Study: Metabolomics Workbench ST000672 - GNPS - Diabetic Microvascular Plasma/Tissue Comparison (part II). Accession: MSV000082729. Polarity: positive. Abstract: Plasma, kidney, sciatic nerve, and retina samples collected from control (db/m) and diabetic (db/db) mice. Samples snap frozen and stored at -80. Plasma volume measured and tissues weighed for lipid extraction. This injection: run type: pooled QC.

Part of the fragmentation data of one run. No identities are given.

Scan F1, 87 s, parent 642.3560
[188.0962, 2%]|[220.0375, 7%]|[247.2435, 2%]|[268.0591, 2%]|[286.0743, 3%]|[304.0758, 5%]|[339.2888, 43%]|[558.3184, 16%]|[582.2291, 2%]|[588.3245, 3%]|[606.3344, 7%]|[624.3256, 2%]|[624.3530, 11%]|[642.3591, 100%]

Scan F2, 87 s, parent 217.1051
[83.0529, 1%]|[98.9770, 26%]|[118.1088, 1%]|[139.0316, 8%]|[156.9886, 2%]|[157.0160, 14%]|[157.0328, 5%]|[159.0333, 3%]|[173.0728, 7%]|[200.2040, 4%]|[217.1060, 100%]

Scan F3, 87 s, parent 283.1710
[95.0944, 46%]|[102.9675, 96%]|[114.9596, 100%]|[162.9912, 25%]|[163.0274, 63%]|[171.0364, 78%]|[181.0949, 40%]|[196.1451, 66%]|[209.1078, 29%]|[223.0417, 30%]|[227.0810, 34%]|[227.0888, 37%]|[265.1971, 40%]|[266.1461, 48%]

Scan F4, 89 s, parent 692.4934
[133.0867, 1%]|[184.0757, 2%]|[261.2235, 1%]|[305.2465, 3%]|[349.2786, 2%]|[518.3245, 2%]|[535.3105, 1%]|[577.5186, 26%]|[589.1595, 2%]|[632.2231, 1%]|[632.2534, 2%]|[675.4627, 13%]|[690.2047, 1%]|[692.4899, 100%]

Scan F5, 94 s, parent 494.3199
[184.0765, 5%]|[216.0642, 14%]|[290.2864, 13%]|[308.2983, 15%]|[313.2762, 3%]|[353.2672, 17%]|[388.2631, 6%]|[431.1844, 4%]|[444.2841, 11%]|[444.3067, 2%]|[449.1992, 2%]|[462.2965, 100%]|[472.7741, 2%]|[476.3210, 3%]

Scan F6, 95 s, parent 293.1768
[71.0547, 12%]|[84.0840, 32%]|[88.1121, 37%]|[102.1292, 100%]|[122.0322, 24%]|[123.0947, 8%]|[131.0844, 8%]|[135.0463, 17%]|[191.0817, 20%]|[209.1025, 63%]|[217.1254, 32%]|[237.1128, 56%]|[256.9553, 87%]

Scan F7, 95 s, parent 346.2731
[88.1153, 5%]|[98.9845, 34%]|[119.0838, 5%]|[121.1008, 4%]|[174.9940, 22%]|[176.9871, 9%]|[250.9946, 11%]|[252.9944, 22%]|[328.2824, 5%]|[329.0025, 76%]|[329.0849, 7%]|[329.1691, 5%]|[331.1663, 4%]|[346.2723, 100%]

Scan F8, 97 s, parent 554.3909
[104.1075, 3%]|[184.0720, 13%]|[478.3265, 7%]|[496.3372, 100%]|[554.3909, 13%]

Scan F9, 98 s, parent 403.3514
[85.0299, 3%]|[86.0314, 2%]|[88.0366, 2%]|[188.1094, 3%]|[202.1172, 1%]|[210.1296, 1%]|[228.1424, 2%]|[343.1972, 7%]|[344.2847, 2%]|[347.1741, 2%]|[373.1906, 17%]|[385.3485, 1%]|[386.2523, 1%]|[403.3499, 100%]

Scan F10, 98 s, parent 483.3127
[133.0883, 4%]|[309.2915, 4%]|[339.2874, 15%]|[340.2936, 53%]|[341.2949, 25%]|[342.2949, 99%]|[451.2952, 5%]|[466.3865, 11%]|[483.3128, 100%]

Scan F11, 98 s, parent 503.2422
[120.9664, 16%]|[161.0184, 6%]|[164.0089, 22%]|[339.2819, 7%]|[340.2922, 62%]|[362.2762, 10%]|[399.2458, 6%]|[406.3627, 15%]|[423.3809, 7%]|[443.2691, 6%]|[444.2780, 29%]|[459.2446, 14%]|[460.2488, 100%]|[503.2395, 32%]

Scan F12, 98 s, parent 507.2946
[104.1082, 12%]|[148.0244, 4%]|[184.0702, 8%]|[339.2887, 20%]|[427.3227, 4%]|[427.3426, 4%]|[457.2020, 29%]|[462.2722, 8%]|[475.2096, 5%]|[475.2238, 6%]|[478.3268, 16%]|[485.7744, 24%]|[496.3326, 32%]|[507.2952, 100%]

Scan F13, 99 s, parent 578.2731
[161.9638, 2%]|[192.9569, 2%]|[321.2108, 5%]|[457.2025, 100%]|[475.2094, 5%]|[518.2521, 95%]|[578.2769, 16%]

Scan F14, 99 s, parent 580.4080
[184.0733, 39%]|[457.2033, 5%]|[459.2065, 4%]|[504.3446, 4%]|[518.2594, 6%]|[520.2620, 4%]|[522.3548, 100%]|[580.4036, 18%]

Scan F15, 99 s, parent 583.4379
[184.0736, 12%]|[478.3329, 6%]|[496.3383, 100%]|[525.3643, 4%]

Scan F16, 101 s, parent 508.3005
[184.0771, 3%]|[265.2593, 3%]|[308.2961, 3%]|[367.2853, 100%]|[447.2296, 4%]|[458.2018, 3%]|[508.3010, 62%]

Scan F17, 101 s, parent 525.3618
[155.0090, 2%]|[184.0715, 18%]|[185.0774, 10%]|[186.0777, 11%]|[339.2877, 21%]|[340.2969, 14%]|[420.2617, 2%]|[464.2000, 2%]|[464.2201, 2%]|[480.3102, 18%]|[507.2993, 6%]|[507.3342, 2%]|[507.3664, 4%]|[525.3645, 100%]

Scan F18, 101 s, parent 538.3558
[59.0613, 3%]|[59.0702, 1%]|[184.0692, 5%]|[281.0471, 4%]|[283.0458, 1%]|[283.1562, 2%]|[339.2878, 43%]|[397.2938, 7%]|[429.3216, 2%]|[457.2061, 3%]|[480.3090, 28%]|[518.2544, 2%]|[521.3032, 3%]|[538.3597, 100%]

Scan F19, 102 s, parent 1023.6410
[485.2610, 10%]|[544.3348, 100%]|[1023.6361, 93%]

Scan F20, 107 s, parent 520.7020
[136.9335, 13%]|[184.0731, 30%]|[339.2935, 22%]|[340.2898, 14%]|[457.2006, 100%]|[458.2047, 43%]|[461.2533, 20%]|[475.2123, 26%]|[490.2802, 29%]|[498.7871, 15%]|[499.2839, 27%]|[503.2451, 19%]|[504.3538, 14%]|[518.2625, 14%]

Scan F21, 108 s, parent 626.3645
[122.0606, 3%]|[152.0698, 2%]|[188.0916, 3%]|[220.0376, 4%]|[276.0611, 3%]|[464.3144, 2%]|[485.2663, 2%]|[524.3096, 3%]|[542.3219, 77%]|[544.3407, 5%]|[572.3332, 9%]|[590.3430, 16%]|[608.3500, 12%]|[626.3594, 100%]

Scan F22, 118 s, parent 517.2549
[104.1063, 7%]|[105.1116, 5%]|[119.0870, 22%]|[161.0175, 6%]|[328.2946, 7%]|[415.1967, 3%]|[420.3691, 4%]|[443.2480, 3%]|[456.1835, 6%]|[456.9287, 12%]|[457.1898, 4%]|[457.2867, 22%]|[458.2914, 100%]|[517.2585, 50%]

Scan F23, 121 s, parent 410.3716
[59.0633, 28%]|[88.1108, 2%]|[132.1370, 4%]|[149.0214, 5%]|[262.9719, 2%]|[266.1376, 2%]|[352.3200, 3%]|[369.2032, 3%]|[375.2354, 3%]|[375.2679, 2%]|[393.2805, 5%]|[393.3247, 3%]|[393.3840, 2%]|[410.3735, 100%]

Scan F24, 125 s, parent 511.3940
[86.0985, 4%]|[104.1078, 21%]|[105.1111, 5%]|[124.9999, 6%]|[184.0734, 100%]|[185.0764, 27%]|[328.2924, 6%]|[434.2742, 3%]|[493.3474, 56%]|[509.7335, 4%]

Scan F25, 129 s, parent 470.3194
[161.0182, 14%]|[329.3061, 3%]|[347.3129, 6%]|[409.2685, 20%]|[427.2788, 94%]|[470.3203, 100%]

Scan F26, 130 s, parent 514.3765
[72.0824, 13%]|[104.1061, 3%]|[283.2599, 2%]|[328.2108, 2%]|[329.2036, 4%]|[331.3118, 2%]|[411.2804, 3%]|[425.2422, 42%]|[453.1911, 2%]|[454.1877, 20%]|[454.2829, 6%]|[455.3098, 43%]|[497.3831, 2%]|[514.3802, 100%]

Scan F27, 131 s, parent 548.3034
[119.0856, 25%]|[133.0658, 5%]|[235.1467, 2%]|[263.1275, 10%]|[307.1190, 4%]|[397.2014, 8%]|[411.1821, 4%]|[489.2422, 7%]|[489.2831, 7%]|[531.2712, 100%]|[548.3085, 69%]

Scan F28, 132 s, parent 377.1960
[59.0657, 3%]|[119.0858, 2%]|[123.1187, 2%]|[149.0220, 5%]|[214.9570, 2%]|[256.9643, 18%]|[295.1963, 85%]|[299.1880, 2%]|[317.0131, 2%]|[317.1875, 5%]|[317.1968, 3%]|[335.1924, 6%]|[336.2241, 10%]|[377.1974, 100%]

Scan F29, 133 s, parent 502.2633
[161.9627, 1%]|[161.9674, 1%]|[305.2122, 1%]|[332.1152, 1%]|[339.2846, 2%]|[359.2044, 2%]|[382.2061, 2%]|[439.8014, 1%]|[441.2070, 30%]|[442.3285, 1%]|[443.2541, 9%]|[459.2435, 10%]|[500.6736, 1%]|[502.2686, 100%]

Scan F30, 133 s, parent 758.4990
[441.2054, 63%]|[459.2156, 3%]|[502.2567, 100%]|[630.3770, 2%]|[758.4998, 65%]
